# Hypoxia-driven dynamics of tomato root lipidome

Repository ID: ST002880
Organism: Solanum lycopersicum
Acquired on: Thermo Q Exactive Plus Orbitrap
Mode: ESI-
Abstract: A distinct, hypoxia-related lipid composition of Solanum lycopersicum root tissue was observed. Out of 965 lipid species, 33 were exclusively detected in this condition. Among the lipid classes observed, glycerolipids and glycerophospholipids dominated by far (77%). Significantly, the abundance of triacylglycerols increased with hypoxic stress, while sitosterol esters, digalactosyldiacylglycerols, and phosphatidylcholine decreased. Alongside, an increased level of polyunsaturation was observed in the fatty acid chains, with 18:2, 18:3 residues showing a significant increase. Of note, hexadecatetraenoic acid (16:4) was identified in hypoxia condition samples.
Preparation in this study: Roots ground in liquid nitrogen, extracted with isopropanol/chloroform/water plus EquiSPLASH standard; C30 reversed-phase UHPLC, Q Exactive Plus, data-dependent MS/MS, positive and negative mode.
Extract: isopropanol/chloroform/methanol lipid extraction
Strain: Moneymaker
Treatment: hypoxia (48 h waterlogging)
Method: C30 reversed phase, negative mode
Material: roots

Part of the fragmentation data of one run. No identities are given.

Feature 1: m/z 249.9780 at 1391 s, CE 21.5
70.321; 100.00
103.919; 29.69
97.268; 18.51
143.271; 14.51
90.805; 13.63
205.988; 13.62
67.282; 12.51
107.796; 12.23
142.262; 12.15
105.839; 11.73

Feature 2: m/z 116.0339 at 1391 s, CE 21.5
99.924; 100.00
73.028; 9.24
100.924; 4.40

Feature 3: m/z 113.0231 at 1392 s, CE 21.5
68.994; 100.00

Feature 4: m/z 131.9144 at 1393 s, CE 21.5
115.919; 100.00
99.924; 7.23
100.932; 5.85

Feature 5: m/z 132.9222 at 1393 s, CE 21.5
115.919; 100.00
132.922; 21.89
100.932; 5.36
116.919; 4.56

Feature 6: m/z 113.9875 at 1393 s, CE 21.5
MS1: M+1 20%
68.994; 100.00
69.998; 87.65
113.988; 20.83
97.930; 5.81
59.049; 5.57

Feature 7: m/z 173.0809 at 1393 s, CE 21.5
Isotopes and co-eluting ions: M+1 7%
173.081; 100.00
111.080; 60.79
129.878; 7.17
116.927; 6.23
129.091; 6.11
115.919; 5.08
99.925; 4.74
59.012; 4.63
155.070; 3.11
127.111; 2.87

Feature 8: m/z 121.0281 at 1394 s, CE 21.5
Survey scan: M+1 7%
121.028; 100.00
69.058; 26.29
69.063; 17.77
94.029; 3.71
100.977; 1.67
56.912; 1.61

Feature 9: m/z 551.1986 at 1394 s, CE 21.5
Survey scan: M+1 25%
112.984; 100.00
71.090; 10.96
68.994; 10.44

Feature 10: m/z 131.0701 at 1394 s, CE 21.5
87.043; 100.00
113.925; 74.80
131.070; 64.40
85.064; 35.82
99.924; 31.20
113.023; 14.05
126.021; 9.68
108.985; 8.90

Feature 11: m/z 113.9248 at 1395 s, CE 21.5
68.994; 100.00
69.998; 82.37
113.925; 50.98
97.930; 7.29

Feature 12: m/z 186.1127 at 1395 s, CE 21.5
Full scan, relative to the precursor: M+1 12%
186.113; 100.00
125.096; 62.94
158.892; 11.63
142.897; 7.12
71.054; 6.95
169.086; 4.60
71.058; 3.51
141.904; 3.10
127.888; 3.07
139.888; 2.66
142.094; 2.53

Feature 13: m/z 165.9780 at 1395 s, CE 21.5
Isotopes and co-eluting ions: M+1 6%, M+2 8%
165.978; 100.00
122.060; 1.94
58.008; 1.83

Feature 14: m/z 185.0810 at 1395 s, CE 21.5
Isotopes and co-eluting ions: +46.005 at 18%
141.091; 100.00
156.894; 90.72
185.081; 68.90
140.899; 62.30
70.897; 37.96
125.096; 26.93
139.888; 9.98
113.095; 9.20
138.889; 7.97
139.039; 7.73
141.904; 7.69
123.080; 7.61
167.070; 7.31
84.942; 6.47
53.982; 6.16
66.046; 5.54

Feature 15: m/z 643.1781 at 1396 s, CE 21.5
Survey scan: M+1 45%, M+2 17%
158.974; 100.00
115.919; 48.88
100.932; 19.80
458.512; 5.54
109.123; 5.25
88.872; 5.09
354.785; 5.06
498.400; 5.01

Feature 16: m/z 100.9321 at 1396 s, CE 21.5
100.932; 100.00
86.096; 0.74

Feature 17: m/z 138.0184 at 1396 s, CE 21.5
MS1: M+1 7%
138.018; 100.00
108.020; 11.24
111.007; 3.02

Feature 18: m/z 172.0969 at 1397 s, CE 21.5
111.080; 100.00
172.097; 84.57
129.091; 9.35
128.078; 8.47
158.833; 7.15
94.949; 5.92
59.012; 5.48

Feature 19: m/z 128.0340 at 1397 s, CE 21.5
71.039; 100.00
128.034; 84.96
85.028; 31.47
56.024; 26.10
100.070; 22.03
55.006; 19.52

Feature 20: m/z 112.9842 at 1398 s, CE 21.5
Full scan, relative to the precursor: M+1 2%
68.994; 100.00
112.984; 8.73

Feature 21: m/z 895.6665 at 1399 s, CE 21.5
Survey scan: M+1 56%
70.017; 100.00
70.013; 68.31
478.274; 19.30
267.712; 18.53
376.254; 16.43
118.131; 15.55
394.759; 15.55
368.068; 15.49
91.079; 13.11

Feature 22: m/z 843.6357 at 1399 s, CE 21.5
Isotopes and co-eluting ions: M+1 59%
70.432; 100.00
280.678; 14.79
188.899; 13.24
217.488; 13.23
137.669; 11.81
106.718; 11.17
295.649; 11.17
72.703; 10.15

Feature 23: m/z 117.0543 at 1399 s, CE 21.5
99.924; 100.00
73.028; 15.02
100.925; 12.74

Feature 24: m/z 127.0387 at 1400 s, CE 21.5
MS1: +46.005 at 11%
83.049; 100.00
127.038; 50.44
111.076; 21.98

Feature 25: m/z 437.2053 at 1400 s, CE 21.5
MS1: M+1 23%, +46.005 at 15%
112.984; 100.00
70.936; 13.78
70.932; 9.17
68.994; 8.15
61.973; 4.98
361.990; 4.61
328.810; 4.41
349.973; 4.39
123.057; 4.22

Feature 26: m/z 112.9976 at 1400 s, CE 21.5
68.994; 100.00

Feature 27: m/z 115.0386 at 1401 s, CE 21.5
99.924; 100.00
68.994; 46.42
97.930; 14.12
71.048; 4.83

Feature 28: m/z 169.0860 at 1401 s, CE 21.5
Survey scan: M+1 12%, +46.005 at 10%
125.096; 100.00
169.086; 49.93
125.060; 12.24
71.049; 10.43
97.064; 9.84
141.091; 4.97

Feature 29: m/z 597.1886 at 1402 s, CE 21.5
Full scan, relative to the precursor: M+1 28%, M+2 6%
158.974; 100.00
115.919; 44.75
100.932; 15.01
112.984; 13.84

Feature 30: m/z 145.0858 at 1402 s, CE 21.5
115.919; 100.00
100.932; 36.28
116.919; 10.48
101.059; 9.67
83.049; 8.37
145.086; 6.51
99.924; 6.36
99.080; 5.58
101.933; 4.83
